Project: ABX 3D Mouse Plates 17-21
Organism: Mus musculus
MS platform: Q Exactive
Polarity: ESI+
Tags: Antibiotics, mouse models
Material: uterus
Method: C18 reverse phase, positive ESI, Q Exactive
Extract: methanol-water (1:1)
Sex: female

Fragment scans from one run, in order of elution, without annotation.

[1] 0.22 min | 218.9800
84.0807 = 2
84.9598 = 4
134.9986 = 1
153.0091 = 1
159.0501 = 2
162.9937 = 4
172.9772 = 3
177.0612 = 1
190.9884 = 20
191.9892 = 3
200.9725 = 18
201.9733 = 2
218.9834 = 100

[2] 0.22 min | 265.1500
112.8956 = 8
122.0709 = 10
144.0470 = 5
200.9715 = 10
218.9836 = 100
219.9846 = 26
220.0542 = 8
237.0278 = 55
237.0804 = 20
242.0005 = 10
255.0390 = 22

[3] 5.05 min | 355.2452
89.9816 = 4
115.0203 = 4
238.7977 = 4
355.2449 = 100

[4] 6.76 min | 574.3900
86.0964 = 26
104.1067 = 82
106.0494 = 6
184.0730 = 100

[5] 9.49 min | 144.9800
62.9294 = 20
103.9554 = 11
121.9660 = 100
144.9819 = 4

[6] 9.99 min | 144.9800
62.9294 = 22
103.9555 = 12
121.9660 = 100
144.9819 = 6

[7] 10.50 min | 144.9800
62.9294 = 21
103.9554 = 12
121.9660 = 100
144.9817 = 4

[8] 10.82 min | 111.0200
57.0185 = 36
70.0653 = 100

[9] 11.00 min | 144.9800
62.9294 = 21
103.9554 = 13
121.9660 = 100
144.9821 = 4

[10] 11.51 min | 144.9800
62.9294 = 19
103.9554 = 13
121.9659 = 100
144.9818 = 5
